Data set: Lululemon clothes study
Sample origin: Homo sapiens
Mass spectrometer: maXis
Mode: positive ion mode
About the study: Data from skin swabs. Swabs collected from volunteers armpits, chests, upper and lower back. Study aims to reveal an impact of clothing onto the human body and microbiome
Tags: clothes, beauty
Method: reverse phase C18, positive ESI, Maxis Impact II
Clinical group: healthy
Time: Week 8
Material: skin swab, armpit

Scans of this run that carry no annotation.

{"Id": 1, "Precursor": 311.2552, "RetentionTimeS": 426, "productMz": [311.2537,309.2126,309.1251,293.2762,291.1520,276.2798,274.0962,269.1533,257.2420,251.2722,251.2343,191.1788,181.1586,174.1409,147.1155,139.1115,125.0322,110.0620,109.0718,105.0743,97.0793], "height": [100.0,25.7,17.6,13.5,16.2,12.8,14.9,18.2,13.5,16.9,20.9,18.2,17.6,18.2,18.2,19.6,10.1,18.9,11.5,16.9,11.5]}

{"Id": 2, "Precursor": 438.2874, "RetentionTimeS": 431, "productMz": [438.2868,436.2873,435.3893,435.3602,432.9701,421.2468,393.3127,361.3360,359.3324,353.2167,329.1811,221.1397,187.1498,177.1107,169.1006,166.0919,139.0997,133.0846,111.1175,90.0646,89.0587,76.0427], "height": [100.0,12.1,13.6,16.1,10.0,10.0,10.0,9.6,11.4,11.1,10.4,20.7,10.4,9.6,10.4,10.4,12.9,14.3,11.8,12.5,20.0,11.8]}

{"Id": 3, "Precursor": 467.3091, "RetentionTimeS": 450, "productMz": [467.3100,465.3011,456.8259,450.3784,449.3841,445.2881,439.2447,429.8214,258.2389,254.1429,212.0569,193.0858,183.9835,177.1254,175.1304,163.1201,157.1203,142.1624,133.0859,117.0913,100.0844,99.0821], "height": [100.0,46.8,34.0,83.0,86.2,41.5,31.9,42.6,33.0,46.8,35.1,34.0,40.4,38.3,52.1,45.8,34.0,30.9,49.0,59.6,37.2,41.5]}

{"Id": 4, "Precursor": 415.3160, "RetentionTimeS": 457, "productMz": [407.2955,399.2611,367.2589,309.2267,291.2179,234.1818,233.1739,191.1254,176.1315,175.1313,175.1031,173.1515,165.1530,160.1422,135.0977,117.0899,117.0595,115.1115,115.0771,109.0962,101.0948,97.0984], "height": [21.3,21.3,16.5,25.0,36.0,35.4,61.0,15.9,20.7,57.9,17.1,50.0,21.3,20.7,17.7,100.0,19.5,54.2,29.3,19.5,17.1,18.9]}

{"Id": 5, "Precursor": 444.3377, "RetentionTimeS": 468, "productMz": [407.2980,349.2598,292.2205,291.2154,234.1812,233.1755,176.1335,175.1333,174.1587,173.1540,173.1193,159.1405,157.1209,135.1027,118.0952,117.0914,116.1151,115.1114,115.0763,101.0964,99.0821,97.1030], "height": [3.1,5.4,3.5,10.3,6.5,31.4,5.4,88.8,3.6,30.4,3.5,3.3,3.5,5.0,6.1,100.0,5.8,42.6,15.3,8.6,6.1,3.3]}

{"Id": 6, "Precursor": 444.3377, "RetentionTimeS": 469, "productMz": [444.3389,442.3571,409.3463,367.2652,349.2586,291.2180,251.1838,233.1745,232.2089,231.1935,176.1357,175.1333,173.1540,173.1182,135.1046,118.0945,117.0913,115.1124,115.0753,101.0965,99.0786,97.1010], "height": [4.0,7.4,3.8,4.1,6.4,5.3,5.2,22.8,3.8,4.2,4.9,53.0,29.1,4.0,4.5,4.0,100.0,45.6,9.3,10.0,6.2,3.7]}

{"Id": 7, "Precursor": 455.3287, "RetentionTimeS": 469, "productMz": [429.2842,311.2210,291.2164,289.2366,273.1688,243.1759,234.1788,233.1764,231.1946,214.1521,185.1349,175.1581,175.1328,174.1575,173.1543,117.0912,116.1158,115.1117,115.0766,101.0976,99.0803,81.0313], "height": [3.7,5.3,14.7,5.7,3.8,4.0,5.3,26.9,14.0,4.1,4.2,3.7,40.7,14.7,100.0,83.2,6.3,75.1,5.0,4.1,5.1,21.9]}

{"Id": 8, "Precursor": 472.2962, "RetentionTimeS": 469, "productMz": [472.2955,455.3644,437.3117,420.1908,367.1363,326.3116,313.2776,306.0763,291.0809,251.0484,243.1846,231.1964,226.0175,192.1522,191.0206,189.0948,188.9743,173.1533,147.1205,143.1071,115.1133,97.1010], "height": [76.1,49.3,42.2,42.2,42.2,38.0,53.5,40.8,39.4,46.5,38.0,38.0,43.7,40.8,38.0,40.8,45.1,100.0,60.5,49.3,54.9,38.0]}

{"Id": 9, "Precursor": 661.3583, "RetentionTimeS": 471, "productMz": [661.3588,655.1877,601.3353,581.4560,581.4083,541.4095,505.3182,409.7577,381.2913,332.2927,313.1617,301.2492,293.1744,283.0374,265.1079,239.0881,175.1318,169.0983,155.1476,141.1650,117.0899,81.0332], "height": [100.0,4.7,4.6,4.9,9.3,6.5,4.4,4.6,4.6,4.6,5.4,5.2,5.5,4.4,4.4,6.2,6.2,6.8,4.6,4.7,6.3,6.3]}

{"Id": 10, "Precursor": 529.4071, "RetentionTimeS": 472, "productMz": [529.4070,468.3631,465.3427,425.3152,345.2638,296.2646,280.2563,233.1727,228.2262,215.1654,187.1513,175.1328,166.1279,162.0236,157.1656,157.1258,135.0985,117.0897,115.0753,99.0852,99.0672,76.0722], "height": [100.0,4.3,3.9,4.1,3.5,4.0,4.1,15.1,3.4,9.8,3.8,13.4,3.4,3.4,3.4,10.4,3.4,9.6,8.2,3.9,3.6,4.2]}

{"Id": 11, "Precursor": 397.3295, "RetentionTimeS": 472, "productMz": [397.3293,382.4006,372.9012,372.1939,367.2084,323.1211,304.0446,296.2886,293.2763,285.2559,281.1839,257.2260,255.2273,246.8346,203.1825,157.1432,117.0688,115.0735,95.0921,93.0640], "height": [100.0,15.2,6.5,4.3,8.0,6.9,8.3,9.4,13.0,12.7,2.2,10.5,8.0,10.1,7.2,4.7,6.9,8.7,12.3,10.5]}

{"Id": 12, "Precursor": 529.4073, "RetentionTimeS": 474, "productMz": [529.4064,496.7544,467.3447,367.2710,349.2603,346.1670,290.7204,276.1936,273.2000,269.2365,261.1405,239.1490,234.1822,233.1695,221.1900,176.1348,175.1317,157.1198,153.0904,123.0670,117.0916,99.0812], "height": [100.0,11.2,10.5,9.8,14.4,10.5,11.6,10.9,9.8,13.3,11.9,13.3,10.5,16.1,9.8,11.2,30.2,22.8,12.3,11.2,25.6,14.4]}

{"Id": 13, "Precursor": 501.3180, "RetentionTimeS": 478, "productMz": [501.3187,499.8043,481.2396,377.7074,367.1275,309.0970,308.0854,307.0835,305.0930,289.0940,249.0590,247.0481,233.1758,209.0315,207.0134,189.0083,174.1598,174.0801,173.1552,117.0919,115.1103,101.0971], "height": [100.0,19.7,19.7,15.9,17.2,17.6,18.0,15.5,18.5,17.2,30.5,16.3,18.9,33.1,21.0,16.7,21.0,14.6,37.3,31.3,70.8,15.9]}

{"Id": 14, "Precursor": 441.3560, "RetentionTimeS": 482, "productMz": [441.3562,439.8520,439.5062,439.3526,439.3134,423.2958,422.3908,365.3872,361.3253,321.2771,294.1266,283.2989,276.2903,275.1263,262.0817,239.1889,227.1658,217.2043,163.9077,109.0658], "height": [100.0,7.1,9.5,8.8,5.1,7.4,5.7,8.4,10.5,6.4,6.4,4.4,6.8,8.1,7.8,10.1,7.8,8.1,6.1,11.2]}

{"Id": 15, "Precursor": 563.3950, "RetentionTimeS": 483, "productMz": [561.2747,545.3699,543.3488,429.2838,371.2386,353.2335,291.2166,274.2023,273.2101,235.1591,234.1774,233.1765,215.1621,206.1389,175.1322,157.1225,117.0916,115.0750,101.0967,99.0817,81.0709,81.0330], "height": [18.5,17.6,15.2,24.4,26.5,16.4,21.4,15.8,16.1,20.2,17.9,35.1,31.8,27.7,56.5,100.0,29.2,24.4,40.2,65.8,17.6,22.6]}

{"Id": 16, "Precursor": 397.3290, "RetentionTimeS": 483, "productMz": [397.3286,395.3978,395.2117,382.4119,364.3945,357.7797,353.8017,327.1111,309.1503,297.2945,296.3042,284.2517,255.0306,243.1104,227.0219,189.1662,134.9831,97.1011], "height": [100.0,7.8,8.8,17.1,10.7,9.8,14.6,10.2,8.8,7.3,16.6,6.3,2.9,10.7,8.8,14.1,12.7,9.8]}

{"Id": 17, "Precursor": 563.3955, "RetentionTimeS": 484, "productMz": [561.3876,545.3651,469.3062,465.3395,429.2865,371.2372,353.2232,293.2047,291.2134,273.2100,235.1665,233.1810,215.1668,175.1338,157.1235,118.0933,117.0910,115.0739,101.0969,100.0847,99.0799,81.0319], "height": [20.6,24.0,24.0,21.5,39.5,22.3,20.2,25.3,21.5,50.2,25.8,53.7,52.3,62.3,100.0,27.5,88.4,25.3,21.5,18.9,99.6,36.9]}

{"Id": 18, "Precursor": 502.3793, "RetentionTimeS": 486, "productMz": [502.3864,500.3971,367.2627,236.1793,234.1800,233.1727,231.1917,215.1749,209.1296,191.1317,177.1202,176.1351,175.1326,174.1550,173.1536,118.0956,117.0899,115.1103,115.0737,101.0966,99.0797,87.0474], "height": [8.5,8.7,9.9,9.3,8.9,26.5,12.3,8.3,7.9,7.5,11.1,9.3,77.0,9.3,56.2,7.5,100.0,31.1,23.0,14.1,18.6,6.9]}

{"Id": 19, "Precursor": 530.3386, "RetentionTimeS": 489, "productMz": [530.3320,478.2158,365.1592,363.1603,348.1509,309.0991,307.0966,291.0901,289.0986,249.0594,247.0451,209.0273,209.0104,207.0179,191.0220,174.1577,174.0744,173.1530,145.0857,117.0901,115.1121,115.0730], "height": [100.0,14.4,14.1,12.2,15.6,15.9,19.3,12.2,16.7,21.9,34.8,18.2,17.4,12.6,40.7,17.0,11.9,45.2,11.5,32.6,56.7,21.1]}

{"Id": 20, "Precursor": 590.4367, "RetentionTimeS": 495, "productMz": [588.4482,545.3683,469.3145,465.3401,429.2819,371.2377,353.2447,353.2240,350.2572,349.2592,291.2158,273.2052,235.1628,233.1747,215.1646,206.1395,175.1353,158.0886,157.1227,117.0915,115.0775,99.0803], "height": [22.3,11.7,17.7,17.1,13.9,12.2,12.2,13.0,15.2,15.2,29.9,14.1,14.1,51.6,39.9,12.0,50.5,12.5,100.0,87.0,14.1,62.2]}

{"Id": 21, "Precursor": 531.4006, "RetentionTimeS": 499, "productMz": [407.2986,349.2603,291.2171,251.1848,234.1766,233.1748,231.1948,176.1366,175.1330,174.1553,173.1541,118.0947,117.0915,116.1144,115.1119,115.0765,101.0961,99.0809], "height": [3.6,5.7,14.0,4.1,5.8,33.3,5.1,4.9,60.6,3.2,52.5,7.4,100.0,5.4,56.3,8.5,11.1,5.0]}

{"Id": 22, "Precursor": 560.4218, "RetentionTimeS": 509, "productMz": [407.3011,349.2585,291.2170,234.1790,233.1745,231.1936,176.1346,175.1576,175.1330,174.1551,173.1534,159.1363,118.0946,117.0912,116.1157,115.1120,115.0756,101.0963,99.0805], "height": [3.4,5.7,11.6,3.8,32.5,9.2,7.1,3.2,77.4,4.8,65.5,3.1,5.8,100.0,4.1,71.6,13.9,8.8,3.4]}

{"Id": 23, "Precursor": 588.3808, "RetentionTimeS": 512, "productMz": [588.3821,579.2969,539.2810,465.3199,349.2545,308.1012,307.1078,305.0839,262.0809,251.0510,247.0476,241.1171,233.1703,231.1983,209.0188,189.0076,175.1345,173.1550,161.0048,117.0908,115.1104,101.0941], "height": [100.0,26.5,25.8,31.1,31.1,31.1,28.8,28.0,25.8,33.3,31.8,41.7,37.1,34.1,34.8,37.9,46.2,37.1,25.8,52.3,96.2,43.2]}

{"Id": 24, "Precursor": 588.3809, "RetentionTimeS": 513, "productMz": [588.3774,539.2819,407.3041,367.1408,365.1542,349.2546,307.0987,305.0822,251.1850,251.0514,247.0456,233.1737,211.0276,193.0114,192.0231,191.0215,175.1339,174.1566,173.1560,117.0907,116.1140,115.1123], "height": [100.0,34.3,30.7,25.5,39.4,29.2,59.9,33.6,27.7,29.2,59.1,29.2,35.8,34.3,24.8,40.1,42.3,37.2,78.8,98.5,24.8,54.7]}

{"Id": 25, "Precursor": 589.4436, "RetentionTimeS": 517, "productMz": [587.3113,425.3056,407.2973,349.2561,291.2165,234.1787,233.1749,231.1930,176.1375,175.1327,174.1575,173.1527,159.1393,157.1271,135.1086,118.0948,117.1246,117.0915,115.1119,115.0759,101.0943,99.0811], "height": [5.2,4.5,7.5,8.5,16.2,6.2,40.6,9.9,8.4,78.5,13.8,55.8,6.0,6.7,5.0,11.5,4.3,100.0,51.0,17.6,6.1,4.8]}

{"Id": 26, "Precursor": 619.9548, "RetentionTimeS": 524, "productMz": [618.4036,617.9008,617.4076,365.1412,347.1384,307.1026,247.0470,234.1730,233.1771,232.2085,231.1939,209.0325,191.0061,176.2045,175.1321,174.1558,174.0750,173.1548,117.0925,116.1161,115.1114,99.0802], "height": [37.6,69.1,46.6,34.3,24.2,27.0,29.8,22.5,39.3,22.5,52.2,22.5,26.4,23.0,72.5,32.6,21.4,100.0,77.0,21.9,80.3,21.9]}

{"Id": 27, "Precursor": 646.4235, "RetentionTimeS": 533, "productMz": [646.4288,365.1241,307.0768,289.2320,260.0413,251.1807,250.0426,249.0623,249.0418,247.0519,235.1251,233.1642,231.1944,213.0243,191.0219,177.0702,175.1327,173.1542,173.1243,120.0176,117.0908,115.1126], "height": [100.0,14.8,13.4,15.3,13.4,17.7,12.4,15.8,12.9,24.4,12.4,14.4,20.1,14.8,16.3,27.3,15.3,60.3,15.8,12.4,43.5,73.2]}

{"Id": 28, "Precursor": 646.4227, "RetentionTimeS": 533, "productMz": [646.4275,642.9537,537.2510,349.2581,305.0910,291.2152,289.1472,233.1801,231.1964,209.0318,203.0974,191.0219,176.1368,175.1326,174.1559,173.1514,161.0093,117.0912,116.1312,115.1111,115.0708,102.0989], "height": [100.0,55.7,21.1,23.8,20.0,17.3,17.8,30.8,29.7,18.9,21.6,18.9,18.4,55.7,17.3,70.8,21.6,49.2,19.5,63.8,22.2,18.9]}

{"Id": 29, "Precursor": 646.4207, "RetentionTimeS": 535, "productMz": [646.4292,643.4405,621.4138,483.3727,407.2966,349.2588,342.2174,291.2156,249.2069,249.0623,233.1749,231.1957,191.0252,185.0984,175.1321,174.1530,173.1545,135.0267,117.0904,116.0839,115.1116,99.0845], "height": [27.8,21.3,11.6,14.4,18.1,14.7,11.6,17.2,23.8,13.7,63.4,27.2,11.2,12.8,58.1,14.1,88.1,11.6,100.0,11.2,57.8,28.8]}

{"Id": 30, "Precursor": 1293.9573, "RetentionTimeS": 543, "productMz": [1293.9508,539.4213,523.3851,483.3465,481.3846,365.2950,347.2792,289.2355,249.2063,233.1760,231.1943,215.1744,191.1583,175.1338,174.1533,173.1537,159.1344,117.0910,116.1129,115.1120,115.0733,101.0959], "height": [20.7,11.0,11.8,10.7,17.5,13.1,19.4,37.7,26.7,15.4,34.5,9.4,12.3,32.5,16.7,100.0,15.7,20.2,11.5,25.4,10.7,16.2]}
